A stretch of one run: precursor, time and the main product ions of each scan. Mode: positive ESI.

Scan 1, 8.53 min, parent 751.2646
133.1068 (28), 145.8322 (29), 175.1210 (26), 181.0965 (24), 211.1197 (28), 211.2093 (23), 216.9189 (26), 226.9544 (27), 262.2506 (23), 334.7206 (27), 380.2795 (28), 420.2407 (28), 424.3056 (28), 426.2426 (25), 447.2900 (25), 461.2443 (24), 469.2791 (52), 474.7970 (23), 490.1968 (28), 497.3014 (35), 522.6023 (27), 523.3275 (100), 539.5383 (23), 555.2802 (28), 556.2936 (23), 558.5583 (27), 565.2050 (26), 613.1276 (24), 654.4093 (27), 709.3846 (58), 710.3805 (83), 711.3793 (38), 712.3983 (35), 714.8917 (24), 748.4201 (27), 749.4549 (35)

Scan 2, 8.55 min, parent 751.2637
185.0382 (20), 201.0892 (22), 203.0553 (22), 226.9512 (25), 259.9639 (18), 298.1764 (20), 349.2599 (19), 362.9302 (29), 377.1730 (20), 378.2095 (22), 394.8802 (19), 395.1571 (18), 442.2321 (22), 467.5522 (18), 490.8705 (19), 497.3103 (26), 503.2937 (18), 523.3151 (61), 524.3221 (23), 541.2955 (18), 597.2845 (17), 607.2867 (24), 611.1258 (24), 614.5024 (22), 644.6957 (19), 648.4099 (17), 658.5130 (17), 693.9908 (18), 694.7092 (18), 709.3757 (93), 710.3811 (82), 711.3795 (100), 712.3749 (37), 731.6585 (18), 743.3808 (18), 747.5170 (20)

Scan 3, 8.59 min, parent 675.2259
119.0543 (88), 122.1027 (63), 158.1030 (89), 225.9830 (72), 242.9193 (70), 264.1160 (84), 265.9789 (81), 273.9439 (84), 279.1197 (65), 281.1548 (75), 290.2535 (74), 307.6801 (95), 343.1941 (63), 371.1674 (72), 386.2002 (93), 390.3215 (81), 407.3385 (74), 414.8596 (75), 424.9032 (79), 456.2646 (65), 470.0551 (70), 487.1161 (100), 535.2603 (98), 539.3983 (67), 539.4398 (67), 571.4327 (72), 572.4369 (72), 576.4529 (65), 586.8198 (95), 618.2122 (65), 654.4789 (74), 656.3946 (65), 656.5843 (68), 672.4348 (82), 673.2556 (68), 673.5676 (65)

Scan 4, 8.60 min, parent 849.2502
107.9646 (52), 121.1021 (64), 162.0891 (64), 185.1542 (55), 186.1551 (67), 200.9565 (53), 222.0900 (77), 239.1533 (52), 275.1279 (56), 279.1731 (53), 315.1888 (60), 369.1767 (60), 377.2927 (55), 384.2476 (55), 385.2351 (53), 393.1538 (64), 393.2564 (100), 422.2332 (53), 435.3371 (65), 439.2114 (57), 473.2148 (53), 473.2451 (76), 491.2143 (53), 497.1379 (55), 519.3355 (59), 525.2571 (60), 531.1617 (59), 609.4315 (53), 718.4014 (53), 725.4487 (60), 759.5555 (56), 800.3969 (53), 809.4815 (56), 837.0314 (64), 841.4186 (64), 845.5994 (75)

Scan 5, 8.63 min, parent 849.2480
95.0860 (58), 137.0596 (54), 182.9977 (52), 187.1507 (54), 207.1254 (55), 213.0587 (61), 226.9578 (100), 302.9970 (61), 317.1322 (53), 322.2061 (52), 346.1768 (60), 362.9219 (70), 375.3478 (54), 376.9457 (63), 379.2908 (63), 398.3608 (54), 404.3210 (52), 415.2664 (52), 481.3066 (53), 560.2296 (63), 586.5517 (72), 602.8382 (54), 605.5139 (59), 612.5024 (61), 646.5224 (60), 767.3875 (55), 780.7088 (54), 790.3805 (58), 798.6600 (57), 845.4221 (53), 845.5106 (76), 845.6044 (81), 846.4732 (76), 847.0815 (61), 847.4740 (71), 847.5263 (82)

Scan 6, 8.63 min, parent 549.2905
97.1012 (18), 110.1052 (17), 123.0880 (21), 127.1145 (23), 143.0674 (20), 156.0384 (18), 177.1151 (18), 194.9346 (16), 232.1308 (20), 255.1451 (22), 260.2115 (18), 263.1249 (16), 275.0526 (18), 299.1606 (20), 302.2804 (17), 308.2224 (18), 327.0970 (23), 378.6787 (17), 410.8497 (16), 419.1768 (18), 420.2246 (18), 450.4146 (21), 458.2918 (18), 461.1993 (25), 483.8553 (17), 487.2056 (17), 493.2599 (31), 496.3895 (20), 503.2366 (18), 527.9847 (18), 536.8701 (17), 546.3273 (24), 546.3707 (18), 546.4769 (100), 547.3805 (20), 547.4680 (20)

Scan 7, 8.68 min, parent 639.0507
226.9566 (4), 337.0298 (4), 451.2128 (4), 460.2256 (3), 465.2215 (5), 466.2346 (8), 467.2353 (5), 475.2476 (4), 479.2469 (3), 492.2121 (4), 493.2603 (9), 501.2275 (4), 502.2308 (4), 503.1972 (5), 503.2335 (6), 504.2473 (4), 520.2414 (4), 521.2534 (7), 523.2328 (5), 526.2512 (3), 531.1987 (3), 537.2505 (5), 538.2558 (10), 539.2567 (8), 540.2641 (3), 546.2239 (4), 547.2331 (12), 548.2425 (6), 549.1987 (3), 550.2228 (6), 563.2266 (5), 564.2269 (5), 565.2394 (12), 566.2449 (4), 637.2619 (100), 637.4175 (4)

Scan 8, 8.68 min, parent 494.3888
242.2873 (66), 267.1099 (35), 288.9263 (100), 312.1719 (32), 358.1412 (47), 368.2750 (39), 394.9989 (39), 413.7462 (38), 417.2592 (33), 463.2761 (36), 491.3821 (43)

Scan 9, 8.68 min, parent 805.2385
127.0896 (51), 137.0570 (64), 159.0003 (52), 162.1018 (51), 185.1596 (55), 209.0915 (56), 225.1195 (55), 229.1655 (54), 230.1215 (54), 243.1244 (64), 249.1878 (52), 257.2469 (75), 263.1373 (75), 299.2771 (60), 309.0469 (51), 315.1077 (67), 351.2119 (54), 356.1892 (64), 402.1662 (62), 405.2972 (52), 414.2240 (59), 433.1104 (60), 440.3092 (71), 471.2688 (55), 501.2688 (59), 545.2383 (79), 551.3240 (56), 669.4046 (64), 682.7703 (57), 709.3677 (66), 749.9934 (62), 751.5366 (52), 776.3151 (54), 801.5566 (100), 803.5069 (72), 803.5549 (69)

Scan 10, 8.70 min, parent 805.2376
145.0401 (52), 186.9599 (51), 199.0822 (62), 205.1251 (47), 205.9182 (59), 226.9477 (86), 239.2472 (56), 240.2442 (60), 262.2537 (49), 314.2924 (63), 318.0184 (48), 324.2915 (51), 329.1729 (51), 335.0954 (47), 351.2168 (88), 352.2172 (79), 362.9206 (47), 369.2267 (82), 415.1725 (69), 415.2725 (67), 423.2460 (48), 430.9225 (68), 522.6428 (53), 582.7927 (51), 589.4476 (83), 615.1986 (56), 647.4146 (52), 674.3829 (51), 695.8484 (49), 764.3904 (49), 801.5618 (100), 802.4558 (49), 802.5727 (63), 802.6529 (85), 803.1120 (52), 803.3450 (59)

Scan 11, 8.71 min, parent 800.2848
159.0054 (67), 159.1083 (53), 185.1523 (85), 186.9680 (44), 195.0010 (48), 206.1210 (42), 213.9919 (49), 226.9531 (44), 239.2335 (57), 243.0842 (45), 277.1776 (100), 279.9786 (44), 288.9265 (44), 305.0786 (48), 311.0725 (67), 330.9264 (46), 352.2265 (54), 353.2247 (51), 374.7962 (48), 415.2658 (92), 429.2263 (47), 465.2574 (53), 482.1664 (44), 532.4702 (44), 532.6677 (53), 536.2516 (42), 567.6769 (46), 570.4399 (48), 670.5434 (43), 685.2794 (46), 719.5814 (44), 725.5834 (51), 754.6116 (49), 759.5123 (44), 796.3435 (54), 797.6266 (45)

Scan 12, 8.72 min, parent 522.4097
95.0878 (42), 134.0636 (45), 143.9732 (43), 167.0444 (39), 190.8988 (42), 233.0927 (47), 236.9153 (47), 264.2704 (69), 272.0800 (46), 285.1100 (62), 286.1695 (38), 307.1154 (40), 310.6936 (36), 346.2245 (36), 353.7486 (39), 362.6940 (39), 381.1180 (39), 395.6599 (36), 404.1125 (40), 429.1892 (38), 441.7304 (55), 443.1704 (38), 466.8084 (42), 474.2462 (40), 477.8152 (37), 484.3189 (39), 505.4109 (43), 507.5712 (38), 514.8921 (38), 518.8528 (61), 519.3337 (100), 519.3769 (58), 519.6581 (44), 520.2344 (43), 520.3261 (60), 520.4069 (66)

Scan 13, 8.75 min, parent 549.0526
173.1619 (13), 310.3080 (12), 336.3683 (12), 380.1088 (13), 384.2638 (13), 419.2247 (21), 420.2261 (15), 434.2380 (20), 436.2412 (18), 437.2281 (17), 438.2396 (21), 447.2161 (12), 448.2196 (18), 461.2284 (14), 462.2373 (16), 463.2137 (14), 466.2756 (12), 475.2057 (32), 478.2319 (18), 490.9902 (13), 491.2386 (23), 493.2691 (12), 494.2561 (18), 510.2607 (13), 518.3489 (24), 518.8542 (25), 520.2063 (40), 520.2665 (12), 521.2532 (100), 522.2573 (44), 523.0573 (15), 523.2508 (24), 546.4855 (26), 547.3477 (37), 547.3917 (15), 547.4709 (12)

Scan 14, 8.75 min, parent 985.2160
107.0816 (49), 119.0807 (54), 194.0824 (43), 262.2023 (71), 277.1787 (46), 278.1769 (43), 288.9369 (50), 302.2040 (43), 313.2714 (60), 346.3099 (47), 349.2009 (44), 362.9141 (46), 411.3054 (47), 430.9394 (57), 470.3885 (52), 484.1309 (49), 497.2985 (46), 506.2542 (51), 511.1917 (44), 565.5551 (46), 568.4505 (57), 587.2166 (46), 595.4434 (49), 607.4690 (46), 659.3607 (100), 730.3341 (90), 731.3170 (43), 739.8537 (44), 782.4163 (59), 809.3583 (44), 824.3397 (47), 868.6706 (46), 873.3398 (62), 893.0516 (62), 935.3007 (52), 975.5341 (46)

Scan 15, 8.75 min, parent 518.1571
133.0907 (19), 158.9644 (18), 165.1261 (21), 194.9980 (18), 201.1459 (16), 206.0526 (17), 226.9509 (19), 260.1022 (17), 291.0346 (15), 317.3022 (16), 330.3196 (18), 343.2613 (16), 366.3075 (16), 387.2265 (20), 393.2650 (16), 395.7354 (31), 410.1721 (15), 414.3825 (19), 415.2094 (21), 428.6826 (22), 455.9980 (17), 460.3216 (18), 471.2608 (16), 494.2544 (18), 501.3541 (17), 507.8630 (24), 515.3888 (100), 516.2977 (19), 516.3902 (58), 516.4698 (12)

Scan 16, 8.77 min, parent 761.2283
93.1036 (67), 124.0527 (64), 142.9415 (50), 156.1032 (64), 166.9856 (53), 171.1334 (54), 175.9703 (50), 183.0868 (58), 185.1465 (100), 186.1575 (81), 194.9431 (63), 226.9513 (56), 228.0379 (62), 229.1722 (50), 283.2634 (54), 329.0546 (54), 350.8844 (60), 373.9077 (58), 393.3170 (69), 480.2163 (71), 515.3270 (65), 522.3030 (60), 525.7516 (59), 530.2925 (62), 532.2650 (55), 584.4240 (60), 627.4925 (56), 647.5761 (51), 685.5208 (65), 701.8054 (63), 734.8079 (74), 736.3840 (58), 749.0587 (81), 757.7000 (69), 758.8453 (58), 759.4203 (55)

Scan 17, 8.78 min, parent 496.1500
177.1100 (8), 188.1050 (6), 195.1238 (4), 201.0814 (4), 210.1145 (5), 221.1324 (5), 251.0265 (4), 319.1594 (5), 323.1967 (4), 333.7607 (5), 342.1972 (4), 348.9412 (5), 349.3019 (4), 354.2175 (5), 362.9261 (5), 366.2566 (4), 373.2192 (5), 374.2772 (4), 378.2184 (4), 380.2569 (5), 402.8582 (4), 425.3729 (5), 430.9071 (4), 450.9009 (5), 476.3299 (4), 477.2815 (4), 481.2766 (4), 485.3279 (5), 486.3368 (4), 486.8372 (5), 493.2346 (7), 493.3487 (5), 493.4156 (5), 494.2243 (4), 494.4279 (7), 494.5657 (100)

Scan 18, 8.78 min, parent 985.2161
217.1686 (70), 229.1240 (70), 279.2107 (65), 295.1986 (67), 300.1152 (81), 314.2614 (62), 329.2568 (73), 345.0156 (97), 373.1538 (67), 396.1757 (79), 434.2349 (68), 440.3231 (60), 445.2477 (60), 452.2838 (84), 498.3385 (84), 501.2214 (81), 520.2902 (71), 570.5649 (71), 593.9982 (64), 623.4709 (67), 638.4120 (60), 647.4900 (78), 659.3512 (100), 660.3753 (60), 683.4902 (64), 699.8719 (68), 782.9912 (86), 816.7936 (65), 821.4355 (70), 822.2456 (78), 900.5624 (73), 945.1085 (65), 948.4458 (70), 982.6409 (94), 983.5582 (67), 983.6955 (98)

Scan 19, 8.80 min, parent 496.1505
131.0213 (3), 158.9617 (3), 214.1554 (3), 230.9289 (3), 242.2830 (5), 249.1257 (3), 265.1628 (3), 285.1745 (3), 287.1540 (3), 322.8711 (3), 345.2040 (3), 351.1938 (4), 356.9118 (4), 362.9286 (4), 365.1701 (4), 366.3347 (3), 372.7041 (3), 373.2127 (3), 376.3513 (3), 381.1849 (4), 383.2158 (3), 384.2566 (3), 408.2605 (4), 426.4077 (4), 429.2850 (3), 435.2514 (3), 454.2134 (3), 481.3027 (3), 482.2200 (3), 485.3234 (4), 485.8362 (3), 493.2667 (5), 493.8430 (3), 494.3157 (3), 494.4869 (3), 494.5641 (100)

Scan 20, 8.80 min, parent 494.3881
100.0750 (69), 127.0406 (69), 142.9415 (78), 158.9606 (69), 170.0780 (86), 210.1178 (86), 220.9268 (97), 221.0451 (74), 232.1280 (100), 239.1017 (83), 249.1162 (91), 261.1372 (69), 270.3240 (100), 288.9238 (78), 289.1809 (66), 339.1814 (60), 358.9147 (71), 373.2153 (81), 374.3811 (91), 393.7275 (67), 429.7469 (69), 448.2340 (62), 477.2205 (62), 481.2749 (72), 485.3497 (64), 492.4393 (53), 492.5581 (76)

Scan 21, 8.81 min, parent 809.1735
99.8920 (25), 146.0946 (21), 173.0470 (20), 184.9603 (20), 212.0608 (20), 226.9500 (19), 227.9567 (26), 282.9240 (19), 312.2009 (21), 327.1873 (19), 329.2423 (21), 338.2036 (20), 355.1807 (21), 398.2618 (20), 423.2349 (100), 424.2383 (31), 430.1555 (21), 432.8260 (20), 466.5214 (19), 507.3571 (28), 523.6045 (25), 540.3900 (19), 541.3666 (23), 550.8865 (24), 625.4401 (20), 629.3981 (23), 693.1334 (20), 710.3826 (19), 719.5136 (19), 744.6370 (22), 747.4526 (23), 760.8310 (21), 765.4820 (21), 777.4393 (26), 805.5226 (28), 806.5285 (33)

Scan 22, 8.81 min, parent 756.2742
135.1166 (8), 141.1365 (9), 185.1524 (18), 186.1557 (8), 211.1981 (9), 216.9654 (13), 242.9172 (8), 277.1842 (12), 285.2417 (8), 289.1539 (8), 369.2200 (9), 449.2964 (7), 457.3810 (7), 460.3522 (8), 465.1898 (7), 469.2843 (13), 470.2873 (10), 471.2789 (12), 503.3443 (9), 523.3129 (11), 524.3372 (15), 534.3192 (7), 545.5559 (7), 562.5312 (7), 605.2795 (8), 617.1958 (8), 634.3355 (9), 668.5007 (8), 711.3780 (13), 712.3762 (12), 751.5490 (9), 752.5367 (100), 752.6740 (7), 753.5392 (55), 754.4044 (7), 754.5339 (25)

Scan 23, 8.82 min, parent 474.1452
195.0707 (45), 199.1218 (41), 200.9535 (43), 220.1729 (38), 221.1425 (50), 232.1308 (46), 237.1101 (33), 254.1383 (40), 275.2837 (36), 336.9271 (49), 351.1952 (41), 366.2619 (41), 372.7651 (47), 407.1309 (41), 421.2205 (48), 421.3594 (39), 429.7836 (39), 434.1389 (37), 436.1606 (41), 443.1960 (48), 463.3163 (52), 463.8253 (36), 463.8596 (35), 464.3269 (45), 464.8512 (54), 471.2621 (49), 471.3661 (99), 471.8346 (43), 471.8821 (50), 472.3694 (100), 472.4412 (75)

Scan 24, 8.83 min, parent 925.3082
165.0904 (20), 171.0759 (19), 189.0886 (19), 230.9952 (21), 231.1071 (20), 245.0026 (20), 250.9190 (23), 255.0973 (21), 288.2608 (19), 334.2003 (19), 341.3064 (22), 352.9148 (21), 360.1368 (22), 380.8620 (22), 387.1836 (20), 453.1003 (23), 458.1894 (21), 460.0229 (19), 461.8516 (20), 500.5214 (19), 569.1864 (20), 580.3745 (28), 637.6622 (25), 641.2200 (24), 762.4448 (19), 815.4904 (20), 856.1760 (19), 877.4435 (24), 893.5695 (24), 898.2037 (19), 912.3165 (27), 921.6488 (20), 922.0105 (100), 922.6798 (30), 923.0154 (32), 923.3558 (21)

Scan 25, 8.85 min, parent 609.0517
134.0937 (15), 239.1600 (12), 252.0520 (13), 311.2555 (11), 352.2646 (12), 374.1959 (13), 402.4145 (12), 422.2423 (12), 423.3595 (16), 435.2144 (19), 436.2308 (19), 441.3421 (11), 450.2368 (14), 463.2072 (27), 464.2219 (16), 476.2120 (11), 477.2272 (40), 478.2277 (20), 503.2342 (15), 518.2262 (12), 521.2147 (29), 522.2206 (12), 527.1939 (11), 533.2617 (18), 536.2376 (24), 537.2375 (12), 550.2538 (100), 551.2581 (51), 552.2520 (28), 584.2501 (11), 593.8326 (11), 605.2936 (12), 606.3658 (12), 607.2745 (22), 607.3943 (13), 607.4879 (14)

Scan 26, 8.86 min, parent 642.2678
137.0666 (15), 173.1253 (13), 201.9145 (12), 242.1608 (15), 267.1820 (16), 269.9574 (18), 277.2850 (16), 301.2083 (13), 319.1875 (14), 373.2764 (14), 409.2781 (15), 441.8900 (15), 470.2378 (14), 474.1948 (13), 506.3217 (13), 507.3477 (15), 508.1773 (13), 518.2220 (18), 522.2081 (13), 537.2219 (100), 538.4438 (16), 539.2274 (23), 539.4346 (17), 547.2440 (16), 556.2415 (20), 557.2961 (19), 571.2214 (13), 581.2204 (25), 601.2731 (15), 606.5182 (13), 611.2275 (13), 626.5300 (13), 627.2631 (40), 639.2751 (14), 639.3976 (18), 640.4763 (22)

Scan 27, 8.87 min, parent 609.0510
259.0956 (6), 408.2207 (5), 434.2424 (5), 435.2208 (9), 449.2296 (6), 450.2365 (7), 451.2415 (10), 463.2134 (14), 464.2131 (6), 465.2238 (7), 475.2094 (5), 477.2237 (19), 478.2312 (14), 480.2491 (5), 491.2416 (10), 504.2509 (6), 521.2288 (10), 522.2199 (8), 531.2318 (6), 533.2506 (12), 535.2380 (12), 536.2367 (12), 537.2407 (8), 549.2473 (7), 550.2557 (100), 551.2579 (41), 552.2587 (11), 560.2353 (7), 565.2686 (9), 591.2510 (6), 592.2527 (8), 605.4578 (8), 606.4248 (5), 606.8840 (8), 607.3984 (8), 609.0498 (7)

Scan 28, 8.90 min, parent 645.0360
115.9570 (20), 117.9391 (22), 135.1142 (21), 147.1161 (24), 201.0924 (20), 227.1550 (21), 301.2128 (51), 310.1660 (24), 311.1626 (21), 329.1084 (24), 329.1770 (20), 342.1453 (20), 347.1757 (38), 384.1939 (20), 387.2895 (25), 438.2038 (20), 467.2133 (21), 468.2190 (23), 480.2158 (24), 499.7428 (22), 519.3278 (20), 537.2278 (88), 538.2318 (50), 539.4329 (26), 551.4794 (22), 557.1722 (24), 581.2110 (40), 591.4395 (22), 599.3351 (20), 602.4169 (23), 607.4216 (20), 619.3974 (22), 625.4314 (22), 642.4983 (60), 643.2701 (24), 643.5030 (100)

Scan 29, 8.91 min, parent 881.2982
142.9389 (38), 155.1101 (41), 175.1527 (53), 175.1870 (37), 213.0994 (39), 267.9275 (45), 301.1984 (36), 325.1814 (40), 333.0699 (41), 357.2010 (39), 423.3431 (40), 441.3714 (44), 447.2300 (37), 456.1386 (41), 462.9431 (37), 471.1721 (40), 498.5121 (38), 511.1696 (60), 514.4775 (42), 554.2354 (36), 558.2462 (39), 559.5103 (44), 585.2945 (39), 609.9343 (37), 627.3028 (41), 639.3722 (40), 641.3063 (40), 670.3898 (36), 722.6553 (38), 735.4007 (100), 755.4768 (38), 783.4916 (64), 794.5126 (38), 862.4943 (51), 878.6062 (45), 879.4924 (53)

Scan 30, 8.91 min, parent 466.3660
150.0878 (47), 170.0779 (39), 173.1332 (40), 195.0680 (45), 205.1653 (34), 207.1455 (51), 209.0632 (32), 240.2693 (48), 242.2878 (100), 260.1024 (46), 270.3140 (55), 290.2850 (34), 293.2117 (41), 294.2240 (42), 294.6993 (46), 301.2295 (50), 313.2012 (45), 331.2419 (44), 337.2049 (32), 385.1971 (35), 387.2934 (40), 387.3326 (40), 398.9091 (33), 401.3095 (38), 404.3491 (49), 407.2555 (36), 407.3399 (33), 413.3464 (40), 413.4435 (47), 420.2328 (41), 443.1585 (36), 456.7849 (36)

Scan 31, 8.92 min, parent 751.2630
127.0406 (7), 248.2394 (10), 285.2449 (15), 313.2637 (9), 339.2896 (8), 340.2900 (7), 443.7497 (6), 469.2761 (42), 470.2802 (14), 496.2849 (8), 497.3118 (27), 499.1338 (7), 523.3198 (59), 524.3261 (20), 525.3268 (10), 550.4874 (11), 554.7138 (6), 588.2596 (6), 605.0150 (7), 628.6393 (7), 634.3955 (6), 635.4486 (8), 638.0197 (6), 709.3778 (100), 710.3837 (60), 711.3815 (30), 712.3782 (11), 731.4453 (8), 736.1515 (6), 737.5831 (7), 746.4253 (6), 747.4788 (6), 748.5161 (16), 749.2654 (7), 749.4132 (6), 749.4993 (12)

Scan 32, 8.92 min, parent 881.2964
165.1238 (100), 242.2043 (65), 297.0889 (71), 335.2018 (65), 417.2847 (65), 427.3615 (68), 458.4668 (68), 490.7220 (66), 494.5825 (82), 498.4909 (71), 500.5309 (66), 518.0862 (76), 523.3403 (87), 542.4089 (77), 544.2740 (76), 553.2289 (73), 568.2615 (66), 579.1580 (74), 594.3085 (84), 600.2713 (65), 619.2492 (68), 628.3400 (69), 654.5528 (68), 735.9463 (74), 745.2778 (71), 778.5034 (66), 780.5181 (81), 793.7921 (95), 796.5037 (66), 804.9608 (81), 811.8129 (86), 824.5328 (73), 837.5638 (77), 838.5029 (81), 867.4816 (66), 877.3743 (65)

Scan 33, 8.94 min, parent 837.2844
93.0652 (59), 149.0657 (76), 165.0726 (60), 226.9519 (66), 248.2093 (59), 254.0815 (54), 260.2342 (54), 262.2252 (74), 330.2758 (59), 337.1649 (60), 363.3393 (60), 378.2376 (64), 437.2756 (54), 450.3938 (57), 475.3182 (59), 477.3488 (60), 477.9641 (56), 518.3852 (70), 522.5985 (100), 523.2629 (67), 524.6067 (63), 527.2583 (70), 530.2832 (57), 562.8663 (61), 567.2800 (66), 578.9904 (71), 585.3575 (74), 594.5947 (67), 645.2838 (57), 682.4913 (63), 721.4098 (56), 746.2397 (71), 748.4757 (66), 752.5811 (67), 813.5375 (59), 834.6615 (81)

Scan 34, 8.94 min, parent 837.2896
78.8977 (65), 158.9680 (46), 173.1018 (46), 181.0886 (56), 241.1871 (49), 265.2436 (46), 305.1068 (46), 312.1584 (54), 324.1917 (53), 362.9351 (46), 400.3691 (52), 411.2693 (59), 415.3313 (54), 421.3023 (49), 435.0309 (45), 495.4017 (52), 497.0415 (66), 499.1689 (100), 501.3455 (51), 562.3749 (45), 566.8852 (88), 606.6064 (61), 613.2463 (54), 651.2521 (48), 679.6097 (58), 702.8831 (51), 708.5161 (52), 736.3885 (48), 813.8036 (55), 819.5477 (46), 833.5181 (72), 833.6176 (56), 834.5894 (71), 834.6528 (86), 835.4524 (55), 835.6287 (78)

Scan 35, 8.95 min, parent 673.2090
98.0585 (47), 109.0994 (45), 148.0783 (46), 150.0813 (100), 176.0704 (45), 223.0614 (45), 244.9964 (57), 247.1692 (58), 265.2533 (48), 295.1777 (48), 311.2625 (60), 319.1875 (48), 341.1631 (46), 362.9219 (45), 406.9864 (53), 424.1665 (70), 439.3710 (48), 447.2104 (46), 448.2757 (61), 464.3228 (54), 470.8119 (77), 475.2787 (55), 494.1206 (46), 496.3939 (48), 515.3127 (46), 531.3740 (77), 572.2768 (48), 641.8250 (48), 650.5540 (55), 652.6240 (54), 669.4987 (48), 669.6068 (49), 670.5134 (61), 671.2796 (54), 671.5038 (48), 671.5613 (48)

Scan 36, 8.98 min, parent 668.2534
119.0849 (30), 155.1124 (34), 156.0904 (39), 185.1537 (52), 186.1575 (100), 213.0962 (46), 217.1974 (34), 258.7975 (32), 260.2337 (37), 262.2473 (35), 275.2108 (37), 277.1786 (32), 306.2512 (43), 311.3714 (30), 356.2045 (36), 361.2590 (34), 366.1397 (38), 416.2073 (37), 444.8436 (32), 454.4310 (32), 470.3063 (33), 515.6013 (30), 537.2338 (35), 551.1843 (33), 551.3384 (30), 613.3294 (39), 620.3329 (38), 625.4637 (34), 631.3604 (34), 639.3713 (31), 664.5329 (34), 665.3745 (34), 665.4669 (36), 665.5952 (36), 666.3288 (34), 666.4474 (38)

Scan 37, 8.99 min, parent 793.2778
131.1647 (35), 153.1360 (35), 159.9404 (33), 229.1237 (35), 230.1611 (40), 231.1403 (38), 245.2238 (37), 246.1908 (34), 265.1430 (46), 293.1365 (35), 302.2076 (33), 322.2917 (48), 343.1176 (33), 369.1544 (44), 381.3087 (35), 445.3856 (44), 488.4449 (37), 507.2354 (35), 514.2109 (35), 533.2333 (36), 564.3964 (41), 611.3896 (41), 650.4649 (38), 657.4217 (37), 665.7806 (36), 670.7451 (39), 699.8972 (44), 721.4196 (34), 725.5216 (100), 751.3032 (37), 776.6128 (35), 786.2454 (36), 789.5396 (58), 789.5989 (81), 791.5426 (75), 791.6147 (60)

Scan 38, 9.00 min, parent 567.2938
111.1224 (11), 121.0979 (11), 121.1155 (12), 149.1298 (9), 162.9418 (10), 167.1449 (9), 201.1798 (9), 225.1468 (9), 229.2110 (9), 246.1596 (10), 247.2380 (9), 257.2486 (9), 264.2710 (10), 266.2585 (10), 280.2687 (9), 285.2428 (99), 286.2435 (45), 292.1153 (9), 311.2566 (27), 312.2633 (11), 313.2726 (58), 314.2857 (10), 339.2891 (100), 340.2967 (26), 340.3658 (10), 341.3043 (9), 419.2215 (11), 440.7568 (9), 455.1317 (9), 496.3494 (10), 512.1912 (10), 549.4881 (74), 550.4901 (40), 551.4850 (14), 552.4730 (9), 565.2563 (12)

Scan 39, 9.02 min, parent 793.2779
123.0837 (53), 137.0970 (52), 152.1404 (59), 185.1281 (58), 191.1825 (55), 197.0549 (54), 197.0940 (61), 198.1403 (55), 201.1070 (52), 224.9947 (69), 267.1627 (51), 280.2357 (49), 291.1878 (57), 313.1334 (65), 313.2849 (51), 419.2220 (52), 437.2506 (100), 441.7272 (53), 443.1714 (49), 455.3063 (49), 495.2953 (53), 515.4261 (51), 523.3813 (63), 614.8249 (71), 620.4284 (52), 679.4793 (53), 718.3663 (53), 746.6149 (51), 760.3918 (59), 774.6547 (61), 790.4035 (52), 790.4539 (58), 791.0806 (55), 791.4930 (51), 791.5467 (65), 791.6068 (86)

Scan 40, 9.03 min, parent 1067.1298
533.2545 (43), 534.2568 (16), 535.2701 (100), 536.2742 (43), 537.2769 (9)

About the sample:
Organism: Cyanobacteria
Mass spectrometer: maXis
Preparation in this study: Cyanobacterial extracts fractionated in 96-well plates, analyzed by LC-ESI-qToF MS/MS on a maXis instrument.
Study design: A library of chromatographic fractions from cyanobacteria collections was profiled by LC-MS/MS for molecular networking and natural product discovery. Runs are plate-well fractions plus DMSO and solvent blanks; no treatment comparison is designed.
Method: LC-ESI-qToF MS/MS, maXis
Data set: Cyanobacteria
Accession: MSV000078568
